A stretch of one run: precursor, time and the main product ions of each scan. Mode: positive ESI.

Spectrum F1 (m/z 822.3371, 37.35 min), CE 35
m_z = [288.2526, 491.1563, 498.4686, 636.5702, 682.4410, 704.0722, 736.2906, 751.5904, 791.5044, 804.3957]
abundance = [302, 383, 178, 221, 227, 287, 347, 999, 464, 419]

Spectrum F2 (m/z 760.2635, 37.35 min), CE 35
m_z = [286.9989, 287.9750, 289.1696, 290.1425, 291.2701, 481.9769, 618.2610, 673.3666, 741.2672, 742.6599]
abundance = [994, 783, 492, 893, 489, 999, 517, 330, 591, 546]

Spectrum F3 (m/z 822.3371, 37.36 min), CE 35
m_z = [712.0446, 742.3617, 750.6294, 751.7405, 757.2601, 771.2650, 779.4637, 798.0164, 805.2593, 811.2973]
abundance = [205, 168, 193, 999, 182, 183, 279, 192, 261, 155]

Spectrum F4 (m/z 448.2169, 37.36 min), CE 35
m_z = [285.1919, 295.0845, 303.2036, 316.0012, 324.0421, 325.2069, 345.1720, 385.2984, 429.3265, 430.3702]
abundance = [330, 330, 331, 328, 999, 326, 612, 459, 544, 357]

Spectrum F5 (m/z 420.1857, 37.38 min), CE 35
m_z = [204.9898, 222.9624, 240.0034, 240.9228, 253.0627, 258.8348, 270.7485, 288.0412, 294.1230, 294.9941]
abundance = [63, 548, 66, 197, 79, 587, 250, 64, 97, 999]

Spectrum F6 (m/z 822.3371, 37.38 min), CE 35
m_z = [287.8976, 419.1119, 521.1342, 690.3021, 736.3851, 747.9210, 778.4189, 785.7964, 800.5495, 804.2022]
abundance = [266, 428, 289, 369, 465, 999, 796, 383, 251, 429]

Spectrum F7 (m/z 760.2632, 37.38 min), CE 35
m_z = [287.0790, 288.0256, 289.1402, 290.1937, 509.0819, 627.2522, 643.5961, 671.5097, 743.4817, 747.8867]
abundance = [999, 608, 536, 210, 294, 250, 153, 263, 163, 213]

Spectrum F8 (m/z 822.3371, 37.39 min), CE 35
m_z = [703.8671, 712.0607, 718.5364, 748.0372, 749.8788, 751.8707, 765.9363, 775.0114, 805.0811, 810.9995]
abundance = [117, 175, 193, 293, 146, 999, 101, 182, 154, 135]

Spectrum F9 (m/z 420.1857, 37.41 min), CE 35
m_z = [205.0356, 222.9858, 240.8988, 252.8836, 258.0411, 258.9646, 270.8398, 294.3100, 295.0675, 402.6963]
abundance = [78, 618, 242, 97, 215, 506, 249, 236, 999, 331]

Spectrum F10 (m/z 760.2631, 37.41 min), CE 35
m_z = [288.2032, 289.1197, 689.2380, 695.8546, 709.4280, 714.3060, 736.9362, 737.8453, 741.4133, 742.3509]
abundance = [499, 643, 299, 386, 573, 335, 777, 518, 370, 999]

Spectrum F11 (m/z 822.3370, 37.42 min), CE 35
m_z = [465.4263, 509.7356, 665.6998, 683.5330, 689.6498, 710.5266, 751.6077, 775.4792, 803.9222, 810.5472]
abundance = [244, 285, 258, 253, 361, 299, 442, 342, 999, 308]

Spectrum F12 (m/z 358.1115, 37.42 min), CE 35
m_z = [322.0837, 340.0392]
abundance = [198, 999]

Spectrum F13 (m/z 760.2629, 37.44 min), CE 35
m_z = [287.1840, 301.2042, 447.1641, 598.3484, 613.6165, 673.4495, 711.4787, 723.2217, 737.6884, 742.4710]
abundance = [999, 208, 370, 402, 255, 220, 231, 210, 255, 588]

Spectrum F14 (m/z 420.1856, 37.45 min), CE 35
m_z = [132.8804, 223.0606, 240.0883, 240.9133, 252.9103, 258.8546, 270.9435, 287.9679, 295.0712, 402.7667]
abundance = [59, 579, 64, 220, 70, 630, 278, 83, 999, 337]

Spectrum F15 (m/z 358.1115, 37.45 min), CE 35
m_z = [322.1287, 339.9924]
abundance = [212, 999]

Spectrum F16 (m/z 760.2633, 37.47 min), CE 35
m_z = [287.0903, 422.3314, 441.3528, 601.6353, 627.2725, 637.3862, 646.4365, 741.3530, 742.4240, 750.3105]
abundance = [504, 676, 369, 672, 372, 320, 396, 310, 999, 501]

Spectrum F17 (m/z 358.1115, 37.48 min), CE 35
m_z = [322.0912, 340.0338]
abundance = [238, 999]

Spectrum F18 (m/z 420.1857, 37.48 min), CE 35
m_z = [132.9939, 223.0376, 234.9321, 240.1617, 240.9373, 252.8271, 270.9501, 277.1124, 287.9814, 294.8798]
abundance = [50, 507, 42, 48, 190, 81, 202, 52, 53, 999]

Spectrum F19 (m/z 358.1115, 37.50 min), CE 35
m_z = [322.0967, 340.0130]
abundance = [229, 999]

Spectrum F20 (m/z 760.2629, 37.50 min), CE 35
m_z = [287.1815, 288.1638, 289.0113, 542.5695, 555.4134, 703.2667, 711.1446, 721.1425, 741.9767, 747.9612]
abundance = [988, 746, 777, 414, 473, 512, 599, 397, 755, 999]

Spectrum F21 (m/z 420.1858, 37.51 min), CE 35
m_z = [222.9725, 241.0954, 258.1190, 258.8472, 270.7389, 288.1667, 294.8877, 401.2297, 402.1237, 402.7439]
abundance = [420, 102, 147, 412, 237, 70, 999, 68, 105, 206]

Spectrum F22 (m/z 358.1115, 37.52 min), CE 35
m_z = [322.0971, 340.0358]
abundance = [210, 999]

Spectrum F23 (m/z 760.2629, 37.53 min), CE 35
m_z = [288.1751, 421.4114, 583.5225, 630.6061, 655.6332, 684.1578, 724.7690, 741.4465, 742.5020, 745.2078]
abundance = [386, 311, 443, 317, 304, 400, 373, 999, 390, 799]

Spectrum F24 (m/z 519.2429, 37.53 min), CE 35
m_z = [246.8901, 271.0844, 306.9054, 343.2108, 387.0857, 427.1547, 432.1256, 437.8864, 501.1297, 502.4106]
abundance = [290, 278, 554, 175, 355, 175, 251, 179, 999, 172]

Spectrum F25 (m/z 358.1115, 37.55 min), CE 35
m_z = [322.1302, 340.0020]
abundance = [216, 999]

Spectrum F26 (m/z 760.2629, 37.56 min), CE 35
m_z = [287.0662, 288.1491, 441.2809, 555.3088, 585.5007, 586.3752, 702.7805, 713.9149, 741.2232, 742.4849]
abundance = [584, 999, 628, 651, 599, 395, 471, 859, 852, 983]

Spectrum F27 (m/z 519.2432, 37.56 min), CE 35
m_z = [217.0699, 246.9651, 271.2394, 306.9548, 357.2336, 369.2440, 387.1396, 483.2874, 500.4474, 501.3146]
abundance = [170, 351, 175, 971, 208, 242, 501, 536, 241, 999]

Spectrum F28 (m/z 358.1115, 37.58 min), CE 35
m_z = [322.1178, 339.9938]
abundance = [210, 999]

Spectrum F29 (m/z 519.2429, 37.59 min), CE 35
m_z = [246.9465, 271.0874, 306.9550, 356.4306, 357.3101, 367.1126, 387.0917, 432.2141, 501.3334, 510.3058]
abundance = [212, 259, 999, 169, 231, 166, 274, 185, 848, 278]

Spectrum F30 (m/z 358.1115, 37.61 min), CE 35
m_z = [322.1307, 340.0066]
abundance = [209, 999]

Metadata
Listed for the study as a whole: Petroselinum crispum, blank sample
MS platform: LTQ-FT (Thermo Fisher Scientific)
Sample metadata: tissue: shoot; cultivar: Paramount; treatment: cultivation shelf grown, 34S labeled; organism: Petroselinum crispum
Dataset: LC-MS analysis of parsley
Accession: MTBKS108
